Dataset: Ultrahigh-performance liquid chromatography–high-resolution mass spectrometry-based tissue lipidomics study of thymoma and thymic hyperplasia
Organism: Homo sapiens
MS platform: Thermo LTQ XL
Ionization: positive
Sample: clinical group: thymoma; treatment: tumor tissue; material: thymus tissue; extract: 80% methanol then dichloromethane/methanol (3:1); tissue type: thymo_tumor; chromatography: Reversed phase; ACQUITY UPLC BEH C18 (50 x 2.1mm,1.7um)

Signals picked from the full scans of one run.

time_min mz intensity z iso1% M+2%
14.51 266.284 9.8e4 1 12 -
14.51 1034.031 1.3e4 1 74 -
14.53 850.629 8.4e4 1 43 10
14.53 547.554 4.7e4 1 33 -
14.53 698.252 2.9e4 1 56 38
14.53 817.674 2.0e4 1 43 -
14.54 648.590 1.6e4 1 47 -
14.54 812.613 1.6e4 - - -
14.54 430.407 1.3e4 - - -
14.54 676.621 1.2e4 1 46 -
14.56 902.697 8.2e4 1 44 10
14.56 708.611 5.3e4 1 44 10
14.56 855.737 4.4e4 1 53 16
14.56 832.659 1.7e4 1 55 -
14.57 680.580 4.0e4 1 33 -
14.57 777.778 3.2e4 1 45 12
14.57 665.664 1.9e4 - - -
14.57 196.787 1.2e4 - - -
14.59 118.086 1.1e5 - - -
14.59 556.543 3.8e4 1 31 -
14.59 792.668 1.9e4 1 53 -
14.59 734.626 1.8e4 1 50 -
14.61 661.658 2.9e4 1 47 -
14.61 111.091 2.6e4 - - -
14.61 583.611 2.0e4 1 30 -
14.61 544.455 1.9e4 - - -
14.61 292.299 1.2e4 - - -
14.62 506.527 4.0e4 1 31 -
14.64 311.013 8.0e4 - - -
14.64 876.681 6.8e4 1 52 -
14.64 826.629 5.9e4 1 39 10
14.64 894.692 3.1e4 1 58 18
14.64 592.600 1.5e4 1 34 -
14.64 572.486 1.3e4 - - -
14.64 858.633 1.3e4 1 66 -
14.66 926.755 2.1e4 1 49 -
14.66 522.595 2.1e4 - - -
14.67 549.570 7.5e4 1 25 4
14.67 794.684 3.3e4 1 55 16
14.67 766.653 2.7e4 1 51 -
14.67 872.632 1.7e4 1 54 18
14.69 660.638 2.0e4 1 45 -
14.69 558.559 1.5e4 - - -
14.69 789.682 1.3e4 1 52 -
14.69 821.702 1.2e4 - - -
14.71 679.669 9.7e4 1 36 -
14.71 429.404 6.9e4 - - -
14.71 648.627 3.2e4 - - -
14.71 666.637 2.8e4 1 47 -
14.71 860.268 2.6e4 1 76 61
14.71 830.660 2.2e4 - - -
14.74 846.619 1.0e5 1 42 11
14.74 820.699 2.4e4 - - -
14.74 840.688 1.7e4 1 39 -
14.74 674.605 1.2e4 1 35 -
14.76 831.663 1.3e4 1 31 -
14.77 608.596 4.1e4 1 28 -
14.77 705.684 1.6e4 1 50 -
14.79 664.622 7.2e4 1 33 6
14.79 660.627 4.1e4 1 43 -
14.79 709.679 1.2e4 1 58 -
14.80 814.669 3.4e4 1 76 -
14.80 776.650 2.0e4 1 54 -
14.80 852.645 1.2e4 - - -
14.82 904.712 6.0e4 1 58 13
14.84 118.086 1.1e5 1 4 -
14.84 598.575 3.4e4 1 36 -
14.84 254.284 2.5e4 1 14 -
14.84 619.525 1.5e4 1 38 -
14.84 850.628 1.3e4 1 60 -
14.85 518.528 1.0e5 1 19 5
14.85 834.635 9.8e4 1 40 10
14.85 623.643 3.4e4 1 40 -
14.85 831.691 2.7e4 1 66 -
14.85 535.553 1.5e4 1 25 -
14.85 660.637 1.2e4 1 52 -
14.87 826.630 8.2e4 1 36 9
14.87 680.478 3.3e4 1 42 -
14.87 814.629 2.5e4 1 50 -
14.87 709.512 2.4e4 1 21 -
14.87 645.540 1.7e4 1 28 -
14.87 784.619 1.6e4 1 47 -
14.87 550.626 1.4e4 - - -
14.87 685.614 1.2e4 - - -
14.90 838.629 4.5e4 1 49 11
14.90 758.603 3.7e4 1 44 9
14.90 808.618 2.6e4 1 45 -
14.90 824.694 2.0e4 1 52 -
14.92 788.614 8.1e4 1 35 10
14.92 694.632 5.5e4 1 34 7
14.92 656.580 2.5e4 - - -
14.94 708.509 6.1e4 - - -
14.94 123.055 4.9e4 - - -
14.94 580.601 3.4e4 1 38 -
14.94 115.122 2.4e4 - - -
14.94 930.772 1.4e4 - - -
14.94 692.616 1.4e4 1 52 -
14.95 798.680 1.1e5 1 40 8
14.95 810.634 2.0e4 1 51 -
14.99 844.676 1.0e5 1 41 11
14.99 920.706 1.8e4 1 47 25
15.00 870.692 6.5e4 1 47 12
15.00 881.715 1.7e4 - - -
15.00 876.644 1.5e4 1 43 25
15.00 648.570 1.5e4 1 43 -
15.00 648.678 1.3e4 1 51 -
15.02 721.715 1.6e4 - - -
15.02 722.719 1.3e4 - - -
15.04 670.608 8.5e4 1 33 8
15.04 894.690 4.4e4 1 62 -
15.04 560.574 1.7e4 1 37 -
15.04 718.590 1.7e4 1 53 -
15.05 772.272 9.1e4 1 63 35
15.05 815.672 3.2e4 1 49 -
15.05 815.738 2.7e4 1 56 -
15.05 818.660 1.4e4 1 58 -
15.07 974.747 4.2e4 1 59 14
15.07 885.659 2.5e4 1 63 -
15.08 674.642 5.0e4 1 42 -
15.08 196.789 1.5e4 - - -
15.08 591.580 1.5e4 1 47 -
15.10 828.689 1.2e5 1 52 10
15.10 667.669 5.0e4 1 42 12
15.10 682.595 3.5e4 1 49 -
15.10 708.611 2.3e4 1 48 -
15.10 837.678 2.0e4 1 47 -
15.10 719.699 1.4e4 1 55 -
15.12 710.627 5.7e4 1 36 7
15.12 611.643 4.1e4 1 45 -
15.12 736.642 3.7e4 1 40 12
15.12 565.564 2.5e4 1 31 -
15.12 523.554 2.3e4 1 34 -
15.12 866.696 1.5e4 1 56 -
15.12 762.658 1.3e4 1 65 -
15.13 240.268 7.3e4 1 11 -
15.13 482.952 1.5e4 2 53 -
15.15 1064.079 3.1e4 1 72 31
15.15 805.809 3.0e4 1 57 15
15.15 266.284 1.4e4 - - -
15.16 558.559 4.7e4 1 24 -
15.16 906.728 2.8e4 1 53 17
15.18 852.645 1.1e5 1 45 7
15.18 663.674 3.0e4 1 42 -
15.18 904.711 1.8e4 1 62 -
15.20 906.257 7.2e4 1 77 56
15.23 794.683 1.7e4 1 53 -
15.25 620.632 1.0e5 1 34 7
15.25 665.690 4.2e4 1 40 -
15.25 650.642 3.8e4 1 48 9
15.25 822.714 1.2e4 - - -
15.26 437.344 1.3e4 - - -
15.28 560.574 6.7e4 1 27 5
15.28 828.645 6.0e4 1 49 -
15.30 874.650 2.1e4 1 57 -
15.30 707.700 1.9e4 1 34 -
15.31 662.643 9.1e4 1 36 7
15.33 830.698 8.5e4 1 45 12
15.33 932.788 4.0e4 1 57 -
15.33 760.642 1.6e4 - - -
15.33 862.746 1.4e4 - - -
15.35 856.713 9.6e4 1 38 13
15.35 829.713 6.6e4 - - -
15.35 596.595 3.3e4 - - -
15.35 904.756 1.8e4 1 49 -
15.35 958.803 1.8e4 1 66 -
15.35 960.819 1.2e4 1 84 -
15.37 681.684 2.1e4 1 38 -
15.38 854.660 1.6e4 1 55 -
15.38 804.680 1.2e4 1 58 -
15.40 889.765 2.1e4 - - -
15.42 670.633 1.0e5 1 30 6
15.42 914.778 3.8e4 1 57 -
15.42 668.616 1.8e4 1 43 -
15.43 942.809 3.9e4 1 63 19
15.45 118.086 1.2e5 - - -
15.45 816.644 2.6e4 1 42 -
15.47 684.611 3.9e4 - - -
15.47 530.345 1.3e4 - - -
15.49 812.653 6.8e4 1 46 12
15.49 840.684 5.2e4 1 55 14
15.49 250.956 4.1e4 - - -
15.49 608.632 3.3e4 1 29 -
15.50 679.706 1.0e5 1 37 6
15.50 117.138 1.9e4 - - -
15.50 874.321 1.7e4 1 82 -
15.52 103.111 8.4e4 - - -
15.52 940.792 1.9e4 1 60 -
15.52 685.614 1.4e4 - - -
15.52 100.111 1.3e4 - - -
15.52 139.122 1.2e4 - - -
15.54 736.643 5.4e4 1 39 -
15.54 738.658 5.2e4 1 42 6
15.54 872.707 4.3e4 1 46 14
15.54 710.627 3.5e4 1 37 -
15.55 764.674 8.1e4 1 34 8
15.57 145.169 6.3e4 - - -
15.57 676.658 2.4e4 1 50 -
15.59 980.275 1.5e4 1 80 67
15.61 695.700 4.7e4 1 35 10
15.61 699.593 3.3e4 1 33 -
